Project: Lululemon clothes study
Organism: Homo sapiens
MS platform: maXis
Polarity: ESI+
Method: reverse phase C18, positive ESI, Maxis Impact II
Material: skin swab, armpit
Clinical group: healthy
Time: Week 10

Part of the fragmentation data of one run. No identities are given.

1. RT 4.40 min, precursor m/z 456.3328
ProductMz: 85.0315 91.0568 99.0513 133.1036 137.1244 145.0511 147.0767 168.1332 171.0638 173.0831 184.0728 186.1238 205.1056 209.1006 212.1091 215.1655 217.1486 218.1877 219.1684 233.0737 242.1258 253.2134 258.1523 263.0775 265.1780 311.0141 318.1631 339.2167 340.2188 354.2828 405.2687 424.3222 453.8502 454.2775 454.3181 456.3333
Abundance: 16.8 11.4 7.6 8.9 9.8 9.2 7.9 9.2 7.9 8.6 7.3 7.9 9.8 7.3 7.3 11.4 9.8 8.3 7.6 8.9 12.1 7.9 10.2 10.2 12.4 7.6 9.8 8.6 8.3 10.5 7.9 8.3 9.2 9.2 22.2 100.0

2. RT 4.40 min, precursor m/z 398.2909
ProductMz: 83.0876 99.0759 121.1020 130.0540 137.0894 139.1490 151.1104 153.1273 167.1405 184.0755 185.0847 191.1878 209.1962 215.1333 219.1713 220.1749 223.0981 237.1884 239.1417 263.0937 267.0883 277.1170 279.2262 287.1382 321.1096 339.2080 351.2232 360.2187 363.2374 368.1883 378.2913 381.2038 381.2708 388.7312 396.2272 398.2890
Abundance: 6.6 16.1 10.5 9.2 6.9 8.2 10.8 9.8 7.2 9.5 8.9 12.1 9.2 7.2 7.9 7.9 7.5 10.8 6.2 8.2 6.6 9.5 6.9 7.9 8.2 15.7 7.9 6.9 8.2 6.6 7.5 10.5 20.0 14.8 9.2 100.0

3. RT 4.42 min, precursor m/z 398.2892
ProductMz: 83.0877 85.0244 86.1007 93.0697 115.0928 119.0932 123.0826 125.0991 135.1217 139.1468 143.1070 144.1008 149.0518 157.1082 176.1517 183.1447 185.0787 191.1778 197.1111 209.1940 215.1761 237.1893 245.0665 253.1060 257.1920 263.1231 281.1533 285.1073 285.1443 324.2166 339.2180 357.2507 378.2322 378.8342 396.2356 398.2914
Abundance: 13.1 17.7 17.7 14.0 16.7 17.7 16.7 19.5 28.5 16.3 15.4 14.9 16.7 14.5 14.9 13.6 21.3 24.4 13.1 19.0 15.4 16.7 13.6 14.5 14.0 21.3 13.1 21.3 14.0 14.0 13.6 14.9 14.9 16.3 15.8 100.0

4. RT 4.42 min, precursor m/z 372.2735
ProductMz: 95.0844 109.0282 129.0633 130.0512 137.0826 144.0950 149.1369 165.1667 167.1433 169.1602 170.1588 173.1305 176.1465 181.0915 183.1678 184.1757 189.0890 193.1221 199.1349 211.1724 213.1112 225.2063 254.2034 269.2247 271.1790 273.1831 277.1505 305.1874 313.1974 329.2055 335.1945 339.1914 347.1674 353.1708 354.2478 372.2746
Abundance: 9.9 8.9 9.2 19.5 9.2 7.6 8.3 7.9 9.9 10.6 10.6 9.2 7.9 10.6 9.6 9.9 9.2 7.9 8.3 9.6 7.9 7.9 9.9 8.3 7.6 8.3 8.3 13.5 7.6 8.9 12.5 9.9 9.6 8.6 9.6 100.0

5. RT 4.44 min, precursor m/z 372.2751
ProductMz: 85.0319 95.0892 107.0863 109.0676 109.1020 119.0855 130.0722 137.0964 144.1091 145.0524 146.0569 151.1499 161.0969 169.1578 170.1638 171.0794 175.0748 183.1014 212.1642 215.1802 229.1456 235.0968 253.1469 255.0929 255.1693 256.2201 273.2208 279.2295 291.1883 297.2446 299.2084 311.2178 313.1953 328.2555 336.1902 372.2744
Abundance: 11.0 9.9 10.3 11.0 9.5 12.1 13.5 9.5 9.5 12.1 8.4 9.2 11.0 11.0 10.3 9.2 9.5 10.3 9.5 9.9 10.3 8.8 15.4 10.3 9.2 9.2 8.8 11.7 9.2 10.6 9.5 11.4 13.2 8.8 9.5 100.0

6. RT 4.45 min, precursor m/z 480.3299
ProductMz: 85.0285 85.0413 91.0557 99.0453 117.0687 131.0818 139.0479 143.1116 144.1092 145.1078 153.1273 183.1068 198.1383 199.1487 209.1496 222.1057 235.1030 251.2083 255.0993 271.1720 282.2024 289.1970 305.1359 309.1450 319.1229 366.6728 413.1039 416.1208 425.1306 437.2176 443.1366 446.2498 448.2588 461.2521 478.3010 480.3313
Abundance: 16.4 15.0 15.5 13.6 14.1 22.5 12.7 12.7 12.7 14.6 14.1 13.1 12.2 12.2 12.2 12.2 23.0 12.7 12.2 16.0 13.6 12.7 16.9 13.1 13.6 12.7 14.1 13.1 12.7 14.1 15.0 12.2 16.0 17.8 13.1 100.0

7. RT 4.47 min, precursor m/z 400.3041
ProductMz: 85.0303 97.1037 99.0434 121.0867 123.1156 127.1139 130.0609 133.1105 147.1154 151.1035 157.0405 165.0872 171.1394 176.0723 177.1680 179.1787 188.1644 203.1822 205.1285 207.1499 221.1601 221.1867 227.1319 233.1833 263.2004 279.1264 310.1719 321.1505 331.2282 337.2427 380.2655 381.2586 384.2476 398.2556 398.2929 400.3077
Abundance: 19.7 10.7 8.4 7.8 9.1 9.4 8.4 9.7 8.4 11.7 9.1 8.7 11.7 12.3 7.8 9.7 8.7 15.5 11.3 7.1 9.1 11.7 8.7 9.7 8.1 9.1 10.0 9.7 7.1 7.4 7.4 8.7 9.7 8.4 8.7 100.0

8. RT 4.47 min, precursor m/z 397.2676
ProductMz: 85.0285 97.1035 101.0701 119.0812 129.0665 130.0473 133.0990 135.0799 137.0591 137.1373 147.0768 149.0882 189.1491 193.1247 195.1058 207.1356 209.1900 213.1013 225.0956 228.1595 228.2197 247.0906 251.2021 259.1741 261.1882 283.1701 323.2238 343.1602 345.1996 358.1844 378.1636 379.2513 380.2694 387.7072 395.2369 397.2687
Abundance: 53.9 53.9 63.5 55.8 61.5 53.9 61.5 50.0 53.9 50.0 100.0 51.9 50.0 48.1 50.0 57.7 76.9 69.2 51.9 50.0 59.6 67.3 48.1 50.0 65.4 55.8 50.0 48.1 53.9 48.1 53.9 98.1 71.1 51.9 51.9 57.7

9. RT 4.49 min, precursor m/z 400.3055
ProductMz: 85.0302 95.0880 96.0869 107.0512 107.0863 121.1019 123.0514 130.0504 147.1249 172.1071 183.0959 203.0741 210.1933 218.2022 221.1628 240.1897 240.2329 245.1363 246.1177 252.1369 263.0385 276.1265 323.1410 324.2266 336.0548 338.1133 353.2674 361.2245 364.2322 379.2056 381.2870 382.3182 383.2665 386.0605 398.2939 400.3065
Abundance: 11.2 12.2 9.8 9.2 10.2 10.2 8.8 12.9 8.5 8.8 9.5 8.1 8.1 8.1 9.5 12.2 18.3 11.5 8.8 10.2 8.8 8.5 8.1 11.2 9.8 8.8 8.1 10.5 9.5 9.2 10.5 9.8 8.1 8.1 8.5 100.0

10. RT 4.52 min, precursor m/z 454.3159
ProductMz: 85.0376 93.0465 99.0829 101.0511 107.0512 107.0854 119.0854 121.1019 135.1179 145.0501 151.0714 153.0902 177.1360 203.1252 209.1206 223.0593 228.1833 229.1922 237.1101 241.1845 251.1355 251.2014 265.1324 291.1983 298.1997 317.0803 320.1552 336.6538 352.2463 377.2381 389.7249 395.2642 435.2472 439.2324 452.3065 454.3154
Abundance: 11.2 13.6 9.9 10.5 10.5 8.8 10.2 12.6 9.9 8.8 9.5 8.5 9.9 9.9 8.5 10.2 8.8 15.6 9.9 10.5 9.5 17.3 10.9 9.9 9.2 10.5 8.8 14.6 9.5 10.5 8.8 12.9 11.2 19.0 22.4 100.0

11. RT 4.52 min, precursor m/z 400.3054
ProductMz: 85.0263 97.1027 135.1214 145.0573 150.0183 159.1262 177.1649 188.1095 198.0624 208.0679 215.1156 217.1210 219.1800 240.2081 240.2316 243.1524 245.1391 254.1648 283.0827 283.1899 293.1693 302.1329 314.2886 323.2353 324.2374 328.2155 346.2174 347.2260 375.1369 375.6694 382.2676 383.2121 385.2543 398.1597 398.2910 400.3055
Abundance: 13.2 6.2 7.9 5.6 6.5 7.6 9.7 6.2 6.5 6.2 6.5 6.2 7.4 5.8 6.2 7.9 7.6 5.6 6.0 5.6 5.6 7.2 6.0 7.4 7.2 7.2 8.3 6.9 6.7 7.6 8.6 6.5 6.0 9.5 6.7 100.0

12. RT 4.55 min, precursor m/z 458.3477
ProductMz: 85.0304 95.0824 135.0522 144.9136 145.0527 161.0920 169.0876 169.1264 174.0908 181.0995 183.1042 183.1366 189.1163 197.0607 197.1166 203.1454 204.1400 205.1086 213.1140 217.1977 227.1223 235.1276 237.1167 241.1942 278.1314 287.0102 289.1837 306.2179 356.3138 363.2794 385.1940 426.2445 439.2315 441.1702 456.3296 458.3449
Abundance: 16.9 12.9 19.1 13.5 19.1 15.2 18.0 15.7 16.9 16.9 20.2 16.3 18.0 20.8 16.9 15.2 14.1 15.2 16.9 20.2 21.4 14.1 14.1 21.9 16.9 19.7 14.6 14.6 16.9 14.1 15.2 15.2 25.9 13.5 73.0 100.0

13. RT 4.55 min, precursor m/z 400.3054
ProductMz: 86.0358 98.0628 103.0348 109.0323 121.1065 125.1001 137.1291 139.0457 162.0210 164.8878 166.1689 168.0585 175.0986 177.1628 179.1848 193.1137 207.0956 213.0937 213.1198 219.1715 221.1927 224.9164 249.1831 256.2144 258.1109 303.3219 324.2989 326.7061 363.2452 364.2632 366.2194 380.1918 382.3188 398.2862 398.7447 400.3061
Abundance: 22.4 18.9 21.7 22.4 31.5 21.0 17.5 32.9 18.9 19.6 18.2 16.8 18.9 18.9 17.5 23.1 17.5 26.6 18.9 19.6 24.5 18.9 24.5 16.1 16.1 17.5 16.1 21.7 17.5 17.5 19.6 20.3 23.8 32.9 24.5 100.0

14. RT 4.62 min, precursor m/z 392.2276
ProductMz: 110.8928 112.9617 113.0600 114.0621 115.0754 117.0880 192.0963 217.1562 245.1376 392.2249
Abundance: 3.9 3.1 100.0 14.3 3.6 4.0 3.5 3.4 5.6 11.0

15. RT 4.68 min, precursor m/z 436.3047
ProductMz: 85.0285 91.0424 91.0563 97.0654 121.1060 131.0370 131.0849 133.1151 139.0554 143.0925 148.1219 157.0482 159.0862 159.1641 163.0949 171.1176 173.1015 177.1044 177.1272 182.1030 184.0803 193.0776 209.0863 235.0938 235.1824 240.1776 240.2362 257.2125 275.1910 281.2565 291.1170 335.2233 341.1451 359.2387 382.9653 436.3060
Abundance: 4.9 5.4 10.3 6.1 4.9 4.9 4.7 6.6 5.2 4.7 5.7 4.9 5.2 5.6 6.6 6.2 5.4 5.2 10.0 6.1 5.6 6.8 5.1 5.2 6.9 4.9 5.6 5.2 5.1 4.9 5.4 6.8 5.4 5.2 6.1 100.0

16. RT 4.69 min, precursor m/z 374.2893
ProductMz: 85.0285 89.0224 113.0656 119.0855 139.0456 159.1189 161.8663 177.1627 184.1187 188.0824 190.0402 194.1639 201.1519 211.1271 213.0964 219.1478 229.1140 233.0647 241.1971 275.1745 275.2340 276.1996 297.2069 297.2481 323.2702 332.1602 337.1074 337.2081 340.2555 355.1139 355.2280 357.2515 363.1539 372.2418 372.2729 374.2882
Abundance: 23.8 18.0 27.9 18.8 24.6 16.4 15.6 23.8 14.8 18.8 18.8 29.5 15.6 15.6 18.8 24.6 22.9 23.8 20.5 14.8 19.7 16.4 18.8 19.7 15.6 25.4 15.6 27.9 15.6 18.0 29.5 14.8 18.8 47.5 42.6 100.0

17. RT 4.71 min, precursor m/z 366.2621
ProductMz: 85.0328 101.0551 103.0387 105.0660 106.9956 119.0854 131.0825 133.1058 156.0712 159.1162 167.1069 173.1564 177.1662 187.1407 191.1095 202.1047 205.1511 206.1649 225.0236 253.1404 257.1899 262.1382 263.2098 282.1821 289.9898 297.1905 302.1745 307.1905 329.1218 347.2223 347.6529 350.2705 356.1517 364.1334 364.2448 366.2672
Abundance: 13.7 9.9 13.2 12.7 9.9 10.9 15.1 11.8 11.3 16.5 15.6 9.4 11.3 14.6 14.6 14.6 10.4 14.1 11.8 12.7 12.3 10.9 9.9 9.4 10.4 8.5 9.0 9.9 10.9 9.0 9.9 13.2 12.3 21.7 13.2 100.0

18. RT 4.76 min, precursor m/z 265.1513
ProductMz: 93.0737 109.1015 131.0852 150.0091 150.0481 161.1327 165.1567 168.0175 175.1490 183.1100 187.1500 189.1659 190.1423 224.0873 232.1025 232.1540 245.1534 254.1468 256.0933 258.1146 263.1590
Abundance: 100.0 56.3 28.2 40.8 28.2 40.8 31.0 31.0 42.3 38.0 38.0 42.3 40.8 28.2 38.0 36.6 29.6 39.4 35.2 33.8 28.2

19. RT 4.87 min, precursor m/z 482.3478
ProductMz: 85.0316 97.0693 99.0782 102.0525 105.0619 107.0491 121.1031 125.0988 129.0814 135.1206 141.1284 143.0829 144.1026 145.0477 145.1078 147.1161 149.0928 161.1347 165.0947 171.1252 174.1010 189.1266 201.0867 204.1226 207.1325 217.2002 243.2116 279.2306 285.2177 331.1915 342.0170 351.2266 410.6502 458.2088 480.3349 482.3467
Abundance: 5.9 2.4 5.1 2.4 2.6 2.1 4.3 3.2 2.2 3.0 3.3 2.7 3.1 4.3 2.4 5.2 2.3 2.2 3.0 2.3 2.5 5.2 2.2 6.1 2.4 2.3 5.0 4.6 4.0 2.2 2.7 2.4 2.7 2.3 2.5 100.0

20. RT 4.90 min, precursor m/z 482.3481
ProductMz: 99.0446 121.0957 135.1080 144.0999 147.1216 149.0666 151.1038 159.1117 161.1327 162.1013 173.1255 179.0954 186.0780 191.1486 193.1279 216.1164 224.0128 279.1137 279.2376 287.1625 297.2179 353.1450 378.2602 403.1997 419.4515 427.3560 436.2406 438.2228 441.2839 443.2691 444.2927 479.2144 479.2764 480.1784 480.3419 482.3488
Abundance: 20.5 19.9 21.9 26.5 20.5 17.2 17.9 23.8 18.5 16.6 17.9 16.6 20.5 19.2 17.9 19.2 21.9 21.2 32.4 22.5 16.6 19.9 19.2 17.2 18.5 19.9 19.2 17.2 17.2 24.5 19.9 16.6 16.6 17.9 16.6 100.0

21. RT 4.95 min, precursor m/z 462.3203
ProductMz: 84.0453 93.0659 97.0656 105.0734 106.0770 129.0727 135.0661 143.0689 147.1134 150.0650 157.0458 157.0858 161.0997 161.1300 162.0945 171.1161 187.1061 189.1280 195.1004 203.1852 209.0491 209.1326 249.1863 267.1993 281.1299 293.1733 301.2204 302.1613 331.2611 362.1607 379.1986 399.2581 409.2212 450.7589 452.1765 462.3220
Abundance: 5.9 7.8 12.5 10.8 6.8 6.6 5.6 8.0 6.4 6.6 13.2 5.9 6.6 6.8 6.1 5.9 6.1 11.3 7.3 6.8 6.8 6.4 5.9 7.1 5.9 6.1 7.1 5.9 6.6 6.8 8.0 9.4 7.1 10.8 7.5 100.0

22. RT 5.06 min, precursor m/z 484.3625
ProductMz: 85.0303 102.9478 121.1070 127.1186 133.1004 137.1010 139.1114 142.0914 145.0510 147.0767 148.1219 163.1483 175.1011 175.1433 184.0674 184.1376 192.1103 204.1209 209.1525 213.1545 218.1965 243.2116 271.0507 279.1762 281.2491 283.1636 297.2447 305.2452 309.1590 325.1850 352.1232 371.2285 396.1677 439.2395 448.2377 484.3617
Abundance: 6.7 6.4 8.6 6.2 7.8 6.9 7.1 12.6 20.9 6.4 6.9 8.3 7.4 6.9 10.2 8.1 8.1 8.3 6.2 8.3 8.1 7.6 6.2 6.2 15.4 6.7 6.2 6.2 8.6 6.2 6.2 6.2 7.8 9.0 8.3 100.0

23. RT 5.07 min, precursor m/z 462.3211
ProductMz: 85.0285 103.0367 117.0719 121.1042 141.1221 145.1009 147.0791 163.1076 165.1153 171.1173 187.1174 187.1576 199.1150 207.1871 217.1535 234.1208 240.2269 272.8701 273.2183 279.1895 286.2278 298.1999 328.1653 387.2327 399.2456 403.1147 403.2464 404.2495 417.2468 417.2753 427.2644 429.3045 443.3393 447.2601 460.2790 462.3216
Abundance: 10.7 5.9 6.3 5.7 6.9 6.9 5.5 5.9 6.5 7.5 5.9 6.1 5.3 8.3 5.3 7.9 5.7 5.7 6.1 5.3 6.3 5.5 6.9 6.7 5.7 6.7 26.9 20.6 6.5 5.5 5.5 5.9 5.7 6.7 5.3 100.0

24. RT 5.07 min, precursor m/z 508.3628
ProductMz: 93.0715 99.0572 111.0461 122.0748 143.0687 149.1295 167.1174 169.1030 172.1621 173.1294 173.1749 176.1568 191.1399 235.1702 287.2338 288.2021 309.2045 313.1354 320.1946 321.1289 332.0876 333.2572 340.1967 344.6705 349.1363 387.1896 395.4743 422.7729 430.2086 435.2419 437.3259 488.2931 492.2131 493.2784 506.3518 508.3620
Abundance: 10.1 8.6 9.2 8.9 8.0 8.9 10.1 8.0 8.0 11.0 8.0 10.1 8.6 8.3 9.2 8.9 9.2 8.6 10.7 10.1 8.3 9.2 11.4 8.9 9.2 10.7 8.9 8.3 10.4 8.9 8.6 8.3 8.3 8.6 10.4 100.0

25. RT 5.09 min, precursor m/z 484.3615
ProductMz: 81.0329 85.0284 99.0413 107.0833 127.1138 129.0814 145.0501 147.0785 165.0973 175.1590 179.1001 189.1653 221.1509 241.1443 243.0996 245.2000 247.2030 250.1298 265.1681 275.2304 281.2493 285.0731 295.2070 305.2534 306.1547 341.1943 343.6837 381.2365 405.3165 440.3166 465.2481 466.3498 469.3032 472.6960 482.2287 484.3624
Abundance: 12.1 18.3 10.3 10.7 9.3 10.7 10.3 9.7 12.4 10.7 9.3 11.4 9.3 9.3 11.0 9.3 12.1 12.8 9.3 10.3 12.8 11.7 10.3 10.3 13.5 9.3 12.8 9.7 9.3 11.4 9.3 10.7 12.4 11.7 15.2 100.0

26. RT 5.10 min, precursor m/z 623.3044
ProductMz: 127.0666 141.0912 154.0947 181.1206 187.1166 193.1217 195.0860 199.1514 207.1239 222.0907 229.1319 239.1476 247.0997 257.0749 261.0688 262.1543 266.9839 287.1548 289.1798 295.2324 330.2933 333.2060 334.9299 338.2415 367.1684 397.2224 435.1750 436.2101 549.3444 561.1178 568.2161 579.2396 579.3403 620.3905 621.4022 623.3028
Abundance: 10.5 11.9 14.6 17.3 17.3 11.9 11.4 15.5 11.0 11.4 14.2 15.5 14.2 13.2 11.0 13.2 13.2 16.4 11.4 12.3 16.4 11.4 13.2 14.6 12.8 11.0 14.2 14.6 13.7 11.9 12.8 15.1 12.8 14.2 13.7 100.0

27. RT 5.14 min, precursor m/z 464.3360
ProductMz: 85.0195 85.0323 93.0833 99.0813 103.0551 119.0901 123.0871 126.1036 136.0889 144.1012 145.1033 147.1149 149.0959 159.1230 167.0663 173.0966 175.1121 179.1166 197.1293 205.1032 207.1561 224.0992 230.1405 247.1411 273.1602 289.1468 291.1992 293.1736 326.1741 345.2113 403.2446 442.0706 447.3369 449.2596 462.3207 464.3372
Abundance: 4.1 4.7 5.5 7.9 3.8 4.0 3.8 6.0 4.8 7.7 4.2 5.3 3.8 4.4 4.9 4.0 6.0 5.6 4.4 4.9 7.0 4.0 4.2 4.7 5.3 4.1 4.0 4.2 4.4 4.5 7.3 6.4 4.5 4.0 46.8 100.0

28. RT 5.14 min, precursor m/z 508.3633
ProductMz: 79.0519 119.0858 127.1097 133.1016 144.1071 145.0433 145.1066 145.1111 159.1194 167.1152 171.1163 184.0732 187.0900 193.1251 205.1916 213.1812 224.0932 253.1960 279.2268 290.1433 309.2367 311.0885 316.0963 317.1784 317.2906 318.1769 336.1544 404.2600 490.3471 493.3061 498.4859 505.2914 506.2435 506.2931 506.3366 508.3672
Abundance: 10.8 9.7 11.6 10.5 11.6 11.2 11.2 14.8 14.4 13.7 10.5 9.7 11.6 10.1 10.1 10.1 10.5 15.5 11.9 12.6 10.1 11.9 16.6 14.8 10.1 25.3 10.8 10.8 13.0 10.5 15.9 20.2 10.8 11.6 13.7 100.0

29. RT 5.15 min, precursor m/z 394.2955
ProductMz: 85.0360 85.0507 90.0553 93.0525 93.0718 99.0713 135.1241 151.1135 157.0483 169.1292 173.1333 175.0146 175.0448 191.1769 235.1371 244.1292 245.1051 254.1497 257.1172 265.1819 277.2238 287.1692 299.1780 311.1412 321.2760 333.2119 334.2038 335.2250 351.1195 356.3444 375.0995 376.1686 376.2458 379.2610 392.2742 394.2950
Abundance: 7.1 8.7 6.6 9.4 8.5 6.0 8.9 6.6 6.4 6.2 5.3 5.5 7.1 5.5 5.5 6.6 8.2 6.0 7.1 6.9 7.1 9.2 5.7 6.2 8.0 7.8 9.6 5.7 5.3 6.4 5.5 6.0 6.9 6.4 5.3 100.0

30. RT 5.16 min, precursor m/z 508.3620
ProductMz: 127.1118 137.1059 145.0480 145.1055 165.1181 173.0981 173.1321 183.1016 191.1417 195.1115 204.9803 219.1362 221.1306 221.1543 223.1281 227.1332 232.1537 237.0432 237.1137 259.1711 279.1666 292.9244 301.0165 305.1457 317.2051 333.2067 379.2102 461.2628 473.1776 478.5035 481.3699 490.1393 499.2059 505.3651 506.2867 508.3621
Abundance: 26.4 22.5 45.7 22.5 19.4 21.7 25.6 21.7 19.4 20.2 23.3 20.9 20.9 26.4 18.6 18.6 21.7 19.4 20.2 21.7 20.9 24.8 18.6 18.6 28.7 24.0 21.7 20.9 19.4 20.9 20.9 20.2 26.4 24.8 21.7 100.0

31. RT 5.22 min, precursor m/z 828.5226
ProductMz: 104.1066 145.0500 151.1472 195.1026 215.0891 223.0531 227.1344 267.1920 268.2621 269.2630 297.1926 311.2173 349.1915 370.2928 370.3689 371.3229 372.3323 373.3567 381.2595 389.0447 393.2882 393.3181 393.6738 394.2983 402.1670 414.3221 415.2796 415.3202 419.0990 457.3349 462.3056 471.2678 485.3440 581.2923 613.3593 826.4828
Abundance: 11.9 7.6 8.3 10.1 7.9 7.6 11.9 9.4 100.0 21.9 10.4 7.9 7.9 17.3 7.6 54.7 10.1 10.1 8.3 10.1 11.2 8.3 7.6 15.1 9.0 59.4 9.0 11.5 10.4 7.9 8.6 8.3 8.3 9.7 8.6 8.3

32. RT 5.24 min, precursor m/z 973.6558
ProductMz: 121.0976 141.0819 161.1019 165.0923 206.1021 220.1364 268.2624 269.2692 270.3233 277.8800 311.2225 317.1018 353.1554 355.2617 357.2789 369.3202 370.2263 370.2940 371.1710 371.3263 371.3897 372.2614 372.3277 383.2770 393.3083 402.3274 414.3217 432.2308 495.3328 503.2804 567.4241 579.2353 618.3468 639.3708 781.4341 970.5051
Abundance: 5.5 6.7 5.1 4.6 4.8 5.1 100.0 30.1 5.1 4.2 8.2 5.5 8.4 6.5 9.3 4.4 5.9 71.8 4.2 67.4 6.1 4.6 28.2 4.4 4.6 4.8 9.5 8.8 6.5 4.4 5.5 4.6 5.1 4.8 5.1 6.7

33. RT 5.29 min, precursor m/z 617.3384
ProductMz: 95.0862 109.1002 110.1079 149.0784 162.0943 180.1144 183.1748 184.1376 184.1783 228.1431 242.1475 247.1249 251.1546 259.1740 263.1906 269.1426 269.1982 271.1524 291.1586 293.1695 309.1762 310.0385 310.1788 353.1329 372.1731 394.3188 397.2148 427.2286 442.8907 468.8119 472.0947 581.2885 582.3453 598.3359 601.3167 615.3272
Abundance: 11.4 12.0 5.7 6.5 5.1 5.7 100.0 5.9 9.4 7.1 5.1 4.9 8.6 4.9 6.7 5.1 5.7 6.7 7.1 4.9 10.0 5.1 5.3 5.5 7.1 4.9 5.5 5.3 5.3 5.5 5.5 5.3 5.1 6.5 5.3 6.7

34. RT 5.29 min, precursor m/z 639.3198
ProductMz: 95.0842 100.0766 110.1058 143.1044 145.0982 148.9871 150.9835 166.9972 185.1172 192.1517 194.1333 209.1035 210.1229 276.9599 295.2190 311.2319 331.0998 331.1559 332.1591 332.1950 333.1276 333.1539 341.1414 357.1937 409.2071 419.2384 435.2003 455.3150 460.3217 484.7834 577.3245 584.3366 622.3591 635.3337 637.3185 637.3582
Abundance: 8.8 6.8 7.3 10.1 7.0 53.3 9.8 13.6 6.8 9.8 7.0 6.5 9.3 6.8 8.3 6.8 9.0 100.0 22.1 8.8 12.8 16.1 9.5 7.3 6.8 6.8 6.5 7.3 6.5 7.8 6.5 7.0 7.0 7.0 11.1 12.6

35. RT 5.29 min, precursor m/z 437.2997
ProductMz: 91.0557 95.0881 109.0988 125.0967 127.1094 129.0677 130.0507 133.1021 135.1192 137.1243 144.1020 146.0497 147.0702 147.1081 148.8426 155.1100 156.0938 160.1126 164.1086 165.1307 168.1100 181.1609 182.8239 217.2041 245.2219 261.2267 273.2223 291.2325 292.2428 338.3040 409.1548 419.2906 420.2607 420.2888 424.3016 435.3208
Abundance: 56.9 66.7 54.9 49.0 56.9 64.7 100.0 92.2 51.0 49.0 49.0 64.7 64.7 52.9 52.9 68.6 56.9 58.8 54.9 49.0 92.2 52.9 54.9 62.8 58.8 60.8 52.9 51.0 51.0 68.6 51.0 68.6 60.8 52.9 60.8 68.6

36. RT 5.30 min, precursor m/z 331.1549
ProductMz: 81.0741 112.9575 113.0549 125.1011 137.1359 141.0913 148.9894 150.9853 166.9978 175.0905 189.1050 197.0436 216.1450 219.2154 237.2206 240.2144 249.0978 255.1659 263.1548 268.2654 269.2665 313.2163 324.7325 329.1889 329.2806 329.3173 331.1558
Abundance: 16.7 14.1 10.1 15.1 13.1 17.7 100.0 15.7 28.3 13.1 12.6 13.6 19.7 10.6 11.1 12.1 8.6 12.1 11.6 31.3 34.8 9.1 5.6 19.2 11.1 30.8 40.4

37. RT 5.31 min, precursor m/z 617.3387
ProductMz: 95.0851 109.0978 123.1177 127.0779 137.1359 138.1008 155.1074 180.0742 183.1750 184.1774 185.1821 189.1133 197.1331 227.1294 227.1676 228.1261 230.1942 243.9045 244.2212 291.1753 315.2355 321.1549 335.2120 367.1760 381.2326 383.1442 415.2338 427.2287 460.2915 471.2726 561.3304 562.2411 581.3342 597.3225 614.3862 615.3096
Abundance: 13.0 19.4 12.3 11.1 15.0 10.7 11.1 12.3 100.0 61.3 9.9 11.5 14.6 13.4 11.9 13.0 10.3 10.7 12.3 12.3 11.9 14.2 11.1 10.3 13.0 13.0 18.6 13.4 14.2 10.7 19.8 11.1 14.2 15.8 10.3 12.3

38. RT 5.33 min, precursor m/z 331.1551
ProductMz: 119.0876 131.0073 133.1035 135.1168 148.9665 148.9882 149.0273 149.0548 149.1342 149.9915 150.9780 151.1131 154.1293 166.9937 167.1816 168.1383 221.0710 225.1282 231.1924 238.0863 247.1874 248.1213 265.2135 268.2632 269.2685 270.2315 277.2561 279.2426 283.2034 313.2480 314.1828 327.9415 329.1616 329.2772 329.3159 331.1537
Abundance: 8.9 8.9 9.4 12.3 13.3 100.0 8.4 17.7 10.8 24.1 12.8 12.8 11.8 9.4 11.8 10.3 12.3 10.3 10.8 6.9 20.2 8.4 7.9 26.1 10.8 14.3 15.3 7.9 15.3 14.8 11.3 7.4 18.7 18.2 37.9 48.3

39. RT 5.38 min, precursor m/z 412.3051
ProductMz: 85.0264 93.0638 95.0511 95.0862 109.0993 111.0816 111.1215 113.0612 113.1353 119.0897 120.0806 121.1008 123.1184 130.0630 137.1323 145.0524 147.0754 149.0977 151.1473 162.1094 175.1498 179.1800 183.1308 193.1971 194.1951 211.2058 250.1360 250.2242 266.2527 332.2651 347.1851 353.1999 381.1275 395.2923 410.2849 412.3051
Abundance: 13.0 7.0 6.6 12.6 6.4 5.8 6.0 6.2 6.6 6.2 5.2 7.2 10.8 5.2 6.6 8.4 5.4 7.0 5.6 5.6 5.8 5.2 7.4 8.6 12.2 15.2 6.8 6.0 5.2 5.4 8.4 7.4 5.4 12.6 16.8 100.0

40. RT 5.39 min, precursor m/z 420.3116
ProductMz: 85.0289 91.0556 91.9967 93.0714 95.0867 99.0809 103.0406 105.0700 107.0883 109.1028 113.0591 121.0931 123.1154 144.1042 147.1055 176.0905 185.0845 185.1522 186.0937 189.1378 242.1813 245.1282 248.2027 322.2144 324.2875 328.1072 360.6833 363.1421 366.2416 367.8936 383.2532 399.3168 400.1171 403.2822 417.3358 420.3093
Abundance: 6.1 6.1 5.4 6.5 12.3 8.4 5.9 4.4 5.0 6.7 6.7 4.2 5.0 4.6 6.5 7.7 5.2 5.2 7.7 7.1 5.6 4.2 4.6 5.9 4.2 6.1 5.9 4.8 5.0 6.3 5.4 5.2 6.9 5.4 5.2 100.0
